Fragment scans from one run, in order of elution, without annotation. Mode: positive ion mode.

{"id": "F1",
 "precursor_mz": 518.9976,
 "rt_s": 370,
 "data": {"508.000": 1.00, "507.501": 0.88, "366.869": 0.60, "340.946": 0.50, "516.530": 0.46, "320.921": 0.43, "428.805": 0.43, "425.326": 0.42, "371.795": 0.40, "335.848": 0.36, "511.512": 0.36, "169.084": 0.35, "321.930": 0.33, "217.071": 0.32}}

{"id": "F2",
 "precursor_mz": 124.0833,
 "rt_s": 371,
 "data": {"124.086": 1.00, "101.029": 0.38}}

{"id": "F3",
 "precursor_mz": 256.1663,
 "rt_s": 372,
 "data": {"239.148": 1.00, "133.082": 0.35, "236.949": 0.32, "212.919": 0.28, "239.111": 0.28, "220.916": 0.26, "238.146": 0.23}}

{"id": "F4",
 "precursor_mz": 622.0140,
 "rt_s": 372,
 "data": {"582.448": 1.00, "287.941": 0.62, "402.329": 0.48, "473.304": 0.47, "414.760": 0.46, "326.807": 0.46, "337.323": 0.46, "484.302": 0.44, "507.480": 0.41, "460.817": 0.40, "204.976": 0.40, "362.896": 0.39, "540.813": 0.38, "539.216": 0.37}}

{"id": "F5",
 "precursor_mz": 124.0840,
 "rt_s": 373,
 "data": {"124.086": 1.00, "106.956": 0.25, "88.991": 0.19, "82.063": 0.18, "120.904": 0.05, "96.909": 0.05}}

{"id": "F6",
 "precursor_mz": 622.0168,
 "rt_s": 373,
 "data": {"331.950": 1.00, "389.866": 0.73, "111.080": 0.68, "464.868": 0.65, "525.788": 0.61, "386.962": 0.57, "576.964": 0.56, "304.945": 0.54, "502.794": 0.53, "529.307": 0.53, "525.440": 0.50, "433.373": 0.47, "456.386": 0.47, "207.044": 0.42}}

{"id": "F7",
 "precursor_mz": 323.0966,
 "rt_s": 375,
 "data": {"295.111": 1.00, "277.873": 0.38, "297.102": 0.35, "207.049": 0.27, "222.074": 0.27, "291.959": 0.21, "307.972": 0.11}}

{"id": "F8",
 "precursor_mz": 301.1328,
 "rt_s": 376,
 "data": {"283.179": 1.00, "288.926": 0.73, "181.078": 0.66, "256.946": 0.65, "278.017": 0.65, "95.097": 0.65, "261.926": 0.58, "284.179": 0.55, "249.182": 0.41, "212.913": 0.41, "266.942": 0.38, "275.156": 0.35, "89.062": 0.33, "239.137": 0.32}}

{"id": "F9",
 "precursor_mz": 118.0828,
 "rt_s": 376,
 "data": {"118.086": 1.00, "115.505": 0.15}}

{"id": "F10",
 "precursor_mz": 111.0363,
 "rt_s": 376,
 "data": {"87.003": 1.00, "109.013": 0.95, "79.017": 0.91, "88.021": 0.88}}

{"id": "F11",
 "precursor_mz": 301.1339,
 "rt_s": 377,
 "data": {"133.086": 1.00, "263.878": 0.71, "271.915": 0.70, "193.948": 0.64, "230.933": 0.59, "109.099": 0.58, "258.878": 0.55, "177.109": 0.53, "280.948": 0.52, "136.934": 0.44, "246.956": 0.42, "243.893": 0.41, "246.224": 0.38, "283.173": 0.38}}

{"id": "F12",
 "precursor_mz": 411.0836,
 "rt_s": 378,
 "data": {"308.914": 1.00, "408.975": 0.96, "318.837": 0.77, "348.853": 0.76, "345.334": 0.75, "345.869": 0.75, "402.925": 0.74, "310.842": 0.70, "408.015": 0.68, "309.122": 0.65, "342.865": 0.58, "374.894": 0.58, "215.055": 0.54, "408.829": 0.54}}

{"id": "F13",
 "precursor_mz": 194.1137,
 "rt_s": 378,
 "data": {"194.116": 1.00, "176.979": 0.46, "174.975": 0.34, "151.100": 0.21, "107.070": 0.20, "135.047": 0.18, "151.933": 0.15, "133.090": 0.06}}

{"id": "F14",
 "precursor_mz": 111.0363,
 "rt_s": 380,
 "data": {"88.024": 1.00, "100.030": 0.61, "97.026": 0.49, "107.059": 0.33}}

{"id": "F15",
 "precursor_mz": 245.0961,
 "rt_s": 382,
 "data": {"245.098": 1.00, "218.174": 0.14, "215.044": 0.05}}

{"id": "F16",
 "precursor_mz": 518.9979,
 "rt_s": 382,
 "data": {"507.493": 1.00, "510.003": 0.62, "459.768": 0.33, "208.975": 0.32, "486.301": 0.31, "319.001": 0.31, "308.905": 0.31, "374.936": 0.29, "417.816": 0.29, "465.840": 0.29, "451.817": 0.28, "451.479": 0.27, "508.490": 0.27, "508.008": 0.22}}

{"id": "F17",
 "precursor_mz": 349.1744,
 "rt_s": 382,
 "data": {"339.401": 1.00, "278.934": 0.86, "265.902": 0.74, "333.370": 0.73, "225.061": 0.72, "272.884": 0.72, "291.914": 0.72, "340.891": 0.72, "325.198": 0.68, "221.019": 0.67, "311.198": 0.63, "329.243": 0.60, "347.140": 0.56, "299.903": 0.55}}

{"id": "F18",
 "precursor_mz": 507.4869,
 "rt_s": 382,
 "data": {"498.493": 1.00, "491.932": 0.48, "498.999": 0.48, "453.945": 0.46, "418.789": 0.35, "470.020": 0.35, "495.805": 0.35, "436.776": 0.34, "459.287": 0.34, "415.844": 0.34, "411.365": 0.30, "314.838": 0.30, "411.945": 0.28, "394.814": 0.27}}

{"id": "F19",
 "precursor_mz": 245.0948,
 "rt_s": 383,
 "data": {"245.096": 1.00, "221.154": 0.24, "176.121": 0.11, "194.906": 0.10, "162.069": 0.09}}

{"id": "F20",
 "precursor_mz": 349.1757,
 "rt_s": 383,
 "data": {"349.180": 1.00, "291.143": 0.24, "329.870": 0.23, "261.913": 0.23, "292.898": 0.22, "314.882": 0.19, "347.159": 0.19, "176.067": 0.17, "230.922": 0.13, "322.889": 0.13, "331.298": 0.12, "274.896": 0.11, "152.003": 0.07}}

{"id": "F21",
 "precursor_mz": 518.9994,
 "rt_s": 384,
 "data": {"498.490": 1.00, "507.495": 0.37, "508.507": 0.31, "420.816": 0.26, "507.656": 0.26, "433.937": 0.19, "321.928": 0.18, "434.862": 0.17, "451.486": 0.17, "507.460": 0.17, "516.490": 0.17, "442.315": 0.16, "238.960": 0.15, "495.522": 0.14}}

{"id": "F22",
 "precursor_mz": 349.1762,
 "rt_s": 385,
 "data": {"320.901": 1.00, "224.898": 0.87, "321.372": 0.70, "302.867": 0.57, "334.070": 0.57, "309.230": 0.56, "318.873": 0.56, "227.199": 0.54, "225.868": 0.53, "261.933": 0.51, "253.290": 0.48, "313.207": 0.48, "331.321": 0.48, "291.182": 0.47}}

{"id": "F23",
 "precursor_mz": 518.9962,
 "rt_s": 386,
 "data": {"498.486": 1.00, "507.500": 0.37, "341.797": 0.36, "398.141": 0.28, "517.297": 0.28, "339.073": 0.26, "475.390": 0.26, "451.486": 0.26, "465.182": 0.24, "481.820": 0.23, "433.940": 0.22, "454.928": 0.22, "372.866": 0.21, "438.805": 0.21}}

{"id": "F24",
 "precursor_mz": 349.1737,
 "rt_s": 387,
 "data": {"349.179": 1.00, "225.859": 0.18, "232.938": 0.17, "341.887": 0.14, "309.894": 0.14, "262.917": 0.14, "329.879": 0.14, "330.158": 0.13, "206.880": 0.13, "321.897": 0.12, "290.871": 0.10, "347.123": 0.10, "309.167": 0.10, "331.214": 0.09}}

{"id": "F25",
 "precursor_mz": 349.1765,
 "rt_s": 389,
 "data": {"349.181": 1.00, "313.875": 0.28, "245.883": 0.27, "320.876": 0.26, "331.299": 0.25, "242.900": 0.23, "330.382": 0.22, "296.867": 0.21, "339.948": 0.20, "331.889": 0.19, "339.902": 0.17, "285.061": 0.16, "290.890": 0.10, "338.175": 0.05}}

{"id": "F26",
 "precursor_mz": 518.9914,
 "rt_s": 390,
 "data": {"507.493": 1.00, "400.858": 0.47, "302.960": 0.43, "311.965": 0.42, "510.503": 0.39, "516.483": 0.36, "404.483": 0.34, "472.307": 0.34, "423.289": 0.32, "380.817": 0.31, "413.933": 0.31, "498.499": 0.31, "496.240": 0.30, "438.867": 0.28}}

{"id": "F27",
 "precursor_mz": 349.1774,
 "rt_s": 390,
 "data": {"349.182": 1.00, "339.887": 0.32, "101.058": 0.23, "254.869": 0.21, "347.256": 0.21, "260.906": 0.20, "332.306": 0.19, "299.902": 0.18, "266.941": 0.14, "309.198": 0.11, "346.383": 0.06, "290.889": 0.06, "262.917": 0.05}}

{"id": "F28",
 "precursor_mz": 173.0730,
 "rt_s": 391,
 "data": {"173.077": 1.00, "161.996": 0.32, "133.971": 0.26, "154.975": 0.21, "97.957": 0.11}}

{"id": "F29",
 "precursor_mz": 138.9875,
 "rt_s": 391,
 "data": {"84.959": 1.00, "120.981": 0.89, "127.009": 0.32, "122.984": 0.25, "102.966": 0.22}}

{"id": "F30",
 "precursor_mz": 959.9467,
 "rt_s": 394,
 "data": {"706.044": 1.00, "136.925": 0.86, "502.806": 0.85, "154.080": 0.72, "777.722": 0.70, "916.592": 0.67, "725.748": 0.65, "520.187": 0.58, "818.613": 0.58, "726.648": 0.53, "541.221": 0.51, "922.005": 0.49, "834.984": 0.48, "738.668": 0.42}}

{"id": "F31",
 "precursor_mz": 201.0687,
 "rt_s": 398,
 "data": {"201.069": 1.00, "191.511": 0.25, "177.952": 0.21}}

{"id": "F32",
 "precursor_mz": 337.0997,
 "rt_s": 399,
 "data": {"337.102": 1.00, "291.893": 0.27, "233.877": 0.24, "258.910": 0.24, "87.044": 0.23, "222.116": 0.23, "291.057": 0.23, "257.069": 0.23, "308.873": 0.22, "118.091": 0.20, "298.904": 0.19, "292.850": 0.16, "326.920": 0.13, "335.188": 0.12}}

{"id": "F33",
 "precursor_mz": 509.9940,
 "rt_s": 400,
 "data": {"507.499": 1.00, "498.995": 0.42, "498.498": 0.38, "370.872": 0.36, "506.831": 0.33, "387.844": 0.33, "501.897": 0.31, "320.921": 0.30, "352.988": 0.29, "361.879": 0.28, "366.870": 0.28, "507.987": 0.24, "370.799": 0.23, "340.833": 0.21}}

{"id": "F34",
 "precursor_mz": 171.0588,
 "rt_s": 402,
 "data": {"171.062": 1.00, "151.967": 0.17, "111.065": 0.16}}

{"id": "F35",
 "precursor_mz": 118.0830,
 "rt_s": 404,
 "data": {"118.085": 1.00, "118.032": 0.14}}

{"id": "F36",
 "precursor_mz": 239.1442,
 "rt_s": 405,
 "data": {"172.945": 1.00, "192.077": 0.73, "195.119": 0.65, "199.068": 0.65, "224.199": 0.24}}

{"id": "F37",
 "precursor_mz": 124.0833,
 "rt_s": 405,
 "data": {"124.086": 1.00, "124.037": 0.15, "123.112": 0.09}}

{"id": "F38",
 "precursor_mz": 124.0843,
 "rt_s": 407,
 "data": {"124.085": 1.00, "123.962": 0.21, "124.038": 0.19, "123.090": 0.18}}

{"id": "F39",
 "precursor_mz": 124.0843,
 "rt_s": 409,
 "data": {"124.086": 1.00, "124.034": 0.34, "123.042": 0.14, "123.092": 0.12}}

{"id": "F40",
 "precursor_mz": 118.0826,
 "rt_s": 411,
 "data": {"118.087": 1.00, "100.021": 0.06}}

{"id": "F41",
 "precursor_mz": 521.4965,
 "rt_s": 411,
 "data": {"507.504": 1.00, "329.876": 0.66, "508.006": 0.53, "229.930": 0.40, "498.973": 0.38, "427.224": 0.36, "506.822": 0.34, "388.342": 0.33, "366.851": 0.32, "375.875": 0.31, "184.069": 0.26, "451.997": 0.26, "480.968": 0.26, "347.072": 0.25}}

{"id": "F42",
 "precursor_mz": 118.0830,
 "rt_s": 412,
 "data": {"118.085": 1.00, "118.034": 0.28}}

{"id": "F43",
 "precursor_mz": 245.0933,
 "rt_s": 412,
 "data": {"245.097": 1.00, "219.076": 0.36, "140.993": 0.27, "173.936": 0.27, "183.106": 0.27, "221.149": 0.24, "243.086": 0.23, "203.140": 0.22, "171.091": 0.20, "176.143": 0.04}}

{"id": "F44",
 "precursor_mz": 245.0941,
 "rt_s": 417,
 "data": {"124.098": 1.00, "221.650": 0.85, "137.132": 0.78, "176.621": 0.19}}

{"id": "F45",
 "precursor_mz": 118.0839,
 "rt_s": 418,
 "data": {"118.084": 1.00, "117.059": 0.15}}

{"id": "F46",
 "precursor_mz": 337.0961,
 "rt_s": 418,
 "data": {"236.137": 1.00, "225.851": 0.86, "238.077": 0.76, "280.858": 0.74, "317.151": 0.73, "335.220": 0.61, "285.164": 0.55, "309.019": 0.44, "309.086": 0.30}}

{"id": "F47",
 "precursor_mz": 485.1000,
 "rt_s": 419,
 "data": {"410.850": 1.00, "292.895": 0.73, "464.825": 0.64, "419.145": 0.52, "381.856": 0.51, "477.780": 0.51, "360.367": 0.48, "451.919": 0.46, "310.902": 0.46, "356.353": 0.46, "234.964": 0.44, "232.849": 0.41, "361.329": 0.41, "467.828": 0.41}}

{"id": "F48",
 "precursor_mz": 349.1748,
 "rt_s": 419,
 "data": {"267.336": 1.00, "300.913": 0.90, "338.889": 0.73, "260.921": 0.70, "238.869": 0.59, "331.297": 0.51, "275.290": 0.50, "322.899": 0.41, "271.933": 0.41, "320.894": 0.39, "347.165": 0.25, "329.878": 0.16, "282.245": 0.13}}

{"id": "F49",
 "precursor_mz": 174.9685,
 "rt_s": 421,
 "data": {"174.970": 1.00, "173.077": 0.22, "128.106": 0.07}}

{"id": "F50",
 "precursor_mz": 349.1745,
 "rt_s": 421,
 "data": {"349.178": 1.00, "332.305": 0.28, "347.261": 0.23, "338.892": 0.22, "145.010": 0.18, "157.079": 0.18, "282.901": 0.15, "263.195": 0.11, "331.307": 0.11, "234.903": 0.07, "275.092": 0.07}}

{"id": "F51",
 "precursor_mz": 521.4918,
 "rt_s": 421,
 "data": {"507.498": 1.00, "498.490": 0.60, "404.820": 0.36, "513.165": 0.33, "508.513": 0.32, "447.210": 0.27, "384.291": 0.25, "507.983": 0.24, "318.853": 0.23, "504.985": 0.20, "432.031": 0.20, "395.998": 0.19, "254.973": 0.19, "508.025": 0.18}}

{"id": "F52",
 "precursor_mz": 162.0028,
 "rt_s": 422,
 "data": {"143.997": 1.00, "139.048": 0.55, "102.966": 0.22, "144.998": 0.06}}

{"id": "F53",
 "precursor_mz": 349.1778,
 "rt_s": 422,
 "data": {"349.183": 1.00, "331.212": 0.17, "296.845": 0.15, "331.299": 0.13, "340.350": 0.12, "270.887": 0.12, "272.844": 0.11, "293.859": 0.10, "329.217": 0.08, "212.067": 0.08, "332.989": 0.08, "308.920": 0.08, "313.845": 0.06, "332.303": 0.05}}

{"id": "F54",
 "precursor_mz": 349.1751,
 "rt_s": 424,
 "data": {"117.076": 1.00, "320.878": 0.89, "347.167": 0.81, "331.307": 0.73, "329.888": 0.73, "262.911": 0.68, "283.097": 0.63, "231.871": 0.57, "313.836": 0.48}}

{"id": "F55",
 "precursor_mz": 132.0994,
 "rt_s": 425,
 "data": {"132.102": 1.00, "117.519": 0.57, "108.871": 0.05}}

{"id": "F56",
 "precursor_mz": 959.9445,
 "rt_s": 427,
 "data": {"632.870": 1.00, "958.008": 0.84, "800.663": 0.68, "115.963": 0.63, "599.450": 0.59, "357.186": 0.58, "424.131": 0.58, "820.589": 0.58, "269.258": 0.50, "856.570": 0.48, "850.497": 0.44, "852.316": 0.44, "524.942": 0.43, "906.599": 0.40}}

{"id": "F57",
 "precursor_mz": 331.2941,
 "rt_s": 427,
 "data": {"313.843": 1.00, "242.943": 0.90, "313.295": 0.85, "292.170": 0.84, "310.883": 0.77, "283.239": 0.73, "314.852": 0.67, "326.921": 0.17}}

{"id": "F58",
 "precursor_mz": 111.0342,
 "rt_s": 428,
 "data": {"88.023": 1.00, "97.009": 0.81, "100.015": 0.60, "104.953": 0.36}}

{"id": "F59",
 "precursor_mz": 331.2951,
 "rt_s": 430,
 "data": {"121.068": 1.00, "313.275": 0.97, "149.098": 0.78, "223.888": 0.65, "199.002": 0.63, "131.107": 0.55, "175.973": 0.54, "183.089": 0.50, "235.031": 0.43, "310.906": 0.43, "295.285": 0.39, "318.090": 0.23, "239.228": 0.20, "232.226": 0.15}}

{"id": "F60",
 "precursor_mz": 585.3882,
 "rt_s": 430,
 "data": {"585.395": 1.00, "134.018": 0.10, "452.822": 0.10, "398.714": 0.09, "285.183": 0.08, "515.736": 0.08, "444.824": 0.07, "325.274": 0.07, "567.898": 0.06, "488.798": 0.06, "501.290": 0.06, "314.168": 0.05, "472.092": 0.05, "510.786": 0.05}}

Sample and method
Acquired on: maXis
Study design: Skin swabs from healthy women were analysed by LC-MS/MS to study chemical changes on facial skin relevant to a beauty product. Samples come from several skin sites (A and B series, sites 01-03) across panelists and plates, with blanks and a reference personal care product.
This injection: run type: pooled QC; method: C18 reverse phase, ESI positive, maXis
Project: Shiseido skin samples
